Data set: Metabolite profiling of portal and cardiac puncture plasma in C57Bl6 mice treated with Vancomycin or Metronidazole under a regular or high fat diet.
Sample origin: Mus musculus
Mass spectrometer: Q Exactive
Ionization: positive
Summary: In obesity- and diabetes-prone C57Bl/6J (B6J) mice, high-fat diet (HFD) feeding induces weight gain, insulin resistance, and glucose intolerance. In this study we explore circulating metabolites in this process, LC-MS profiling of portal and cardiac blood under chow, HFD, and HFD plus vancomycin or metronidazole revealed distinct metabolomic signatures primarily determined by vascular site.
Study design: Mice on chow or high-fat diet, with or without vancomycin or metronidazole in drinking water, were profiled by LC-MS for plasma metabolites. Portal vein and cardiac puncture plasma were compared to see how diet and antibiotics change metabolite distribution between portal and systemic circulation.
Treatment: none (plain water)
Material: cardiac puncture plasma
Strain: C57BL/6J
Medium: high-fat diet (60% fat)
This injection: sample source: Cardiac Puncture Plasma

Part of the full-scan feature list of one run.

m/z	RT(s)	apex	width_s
84.959	529	1.4e6	2
132.138	529	2.1e5	4
143.996	530	2.3e6	2
257.975	530	2.0e5	7
104.106	530	5.3e5	13
428.279	530	1.9e5	4
280.991	530	2.0e5	6
221.168	531	3.3e5	4
208.038	531	1.2e6	14
171.005	531	3.1e5	13
99.531	531	3.3e5	4
100.111	532	1.8e5	10
129.978	532	4.0e5	5
232.927	532	2.9e5	6
84.959	533	2.9e6	4
102.033	533	9.4e5	5
296.968	533	3.7e5	7
584.854	533	3.8e5	7
152.946	533	8.0e5	12
629.880	533	3.0e5	1
80.024	534	2.1e5	4
184.093	534	3.2e6	4
248.147	534	2.5e6	5
193.973	534	7.0e5	13
200.067	534	6.6e5	4
75.099	534	6.2e5	71
584.352	534	5.0e5	6
99.531	534	4.7e5	4
102.127	534	2.9e6	2
323.215	534	9.1e5	2
122.546	534	9.0e5	6
214.916	534	4.5e5	5
90.525	534	4.3e5	4
345.197	534	3.9e5	2
160.045	534	1.9e5	5
163.109	534	2.5e6	4
185.022	534	1.5e6	13
640.183	535	2.0e5	2
255.942	535	6.9e5	7
628.377	535	1.8e6	9
111.039	535	1.1e6	9
273.953	535	4.8e5	8
102.033	535	7.4e5	3
170.957	535	2.6e5	12
391.281	536	2.7e5	9
642.392	536	2.2e5	2
118.064	536	2.0e5	2
282.903	536	1.8e5	3
102.127	536	2.9e6	2
300.200	536	2.0e5	2
81.017	537	3.2e5	18
220.933	537	2.4e5	2
176.127	537	1.8e5	2
141.065	537	1.1e6	5
243.181	537	9.5e5	4
195.122	537	8.2e5	458
173.078	537	4.3e5	9
240.179	537	2.1e5	10
217.103	537	2.1e5	6
102.127	538	2.9e6	2
176.164	538	9.6e5	4
243.683	538	2.2e5	3
309.136	539	1.9e5	4
138.054	539	2.5e5	4
341.289	539	7.3e5	4
103.130	539	2.2e5	8
606.365	540	5.3e5	8
102.127	541	2.9e6	10
650.390	542	1.5e6	10
118.079	542	9.9e5	5
156.041	544	1.6e6	7
651.895	544	1.8e5	5
121.093	544	1.8e5	2
202.038	545	2.5e5	2
330.145	545	2.7e5	4
258.142	545	2.5e5	3
162.123	545	1.9e5	2
132.101	545	3.2e5	18
491.302	545	2.4e5	2
273.119	545	7.4e5	3
294.211	546	8.3e5	3
81.017	546	3.3e5	44
118.089	547	2.9e6	3
141.071	547	4.5e5	5
629.380	547	1.8e5	2
276.201	547	3.1e6	4
673.406	548	3.9e5	8
84.959	548	8.9e5	1
145.169	548	2.4e5	191
141.113	549	4.2e5	4
159.123	549	2.1e6	3
161.139	549	1.8e6	1
672.404	550	1.2e6	9
84.959	550	8.4e5	9
278.217	550	5.0e5	4
673.907	550	1.8e5	5
217.103	551	2.0e5	23
100.112	551	1.9e5	87
143.996	551	1.0e6	16
141.000	551	3.6e5	81
243.181	551	2.7e5	4
119.089	552	9.6e5	3
173.078	553	3.4e5	23
229.117	553	2.7e5	6
102.127	554	2.8e6	7
245.074	554	3.6e5	158
174.134	554	6.9e5	4
241.030	555	1.0e6	6
279.202	556	9.4e5	4
396.280	556	1.8e5	3
95.060	556	3.1e5	4
140.603	556	2.8e5	4
140.607	557	1.2e6	4
110.581	557	2.7e5	4
259.070	557	1.9e5	4
70.064	557	1.8e5	2
197.100	558	1.6e6	5
176.115	558	1.4e6	5
158.092	558	2.6e5	5
694.416	558	8.5e5	10
371.210	558	5.4e5	3
277.080	558	1.9e5	4
130.097	558	4.9e5	5
468.956	558	2.9e5	7
144.101	559	3.4e5	4
287.140	559	9.0e5	4
132.101	559	6.1e5	7
90.054	560	1.8e5	42
102.127	560	2.6e6	2
189.134	560	5.6e5	4
469.291	560	2.7e5	7
84.959	561	4.9e5	6
110.071	561	5.3e5	2
322.152	562	3.4e5	5
102.127	563	2.7e6	5
157.073	563	2.2e5	6
110.071	563	7.1e5	2
167.012	564	2.4e6	2
148.042	564	2.4e6	4
240.028	564	1.8e5	6
178.058	564	1.7e6	6
716.429	565	6.1e5	10
89.107	565	5.1e5	1
72.080	565	3.3e5	1
167.012	565	2.3e6	13
115.086	565	1.3e6	2
212.102	565	3.8e5	4
125.986	566	2.3e6	2
70.065	566	1.9e5	3
155.078	566	4.3e5	6
483.632	567	5.4e5	8
72.080	567	9.9e5	2
89.107	568	1.4e6	4
102.127	568	2.6e6	9
84.959	568	3.9e5	13
118.064	569	2.0e5	45
129.102	570	7.1e5	1
131.089	570	1.0e6	2
89.107	570	6.5e5	2
135.101	570	2.9e5	64
221.148	571	4.1e5	3
239.147	571	2.5e5	201
84.080	571	2.6e6	2
148.109	572	1.4e6	5
499.250	572	2.4e5	3
331.163	572	1.9e5	2
185.068	572	4.8e5	5
129.102	572	2.8e6	3
191.076	572	9.0e5	4
498.307	572	6.0e5	8
738.944	572	3.3e5	8
694.917	572	3.1e5	9
101.107	572	3.0e5	4
359.161	572	2.9e5	3
293.216	572	2.7e5	4
477.268	572	2.0e5	3
231.064	572	5.6e5	5
521.232	572	2.2e5	3
131.083	572	1.9e5	4
315.198	572	1.9e5	2
85.084	572	1.8e5	4
132.076	573	7.1e5	8
100.075	573	2.2e5	301
128.070	573	2.1e5	30
170.091	573	6.1e5	6
248.111	573	2.0e5	4
204.133	573	6.6e5	4
498.976	573	2.4e5	5
125.986	574	1.9e6	1
738.442	574	3.2e5	10
205.154	574	2.5e5	3
226.115	574	3.8e5	3
163.132	575	7.3e5	117
126.102	575	6.9e5	1
217.153	575	1.9e5	3
246.154	576	5.3e5	3
203.138	576	2.3e5	3
127.105	576	4.7e5	1
109.075	576	3.2e5	1
102.127	577	2.6e6	3
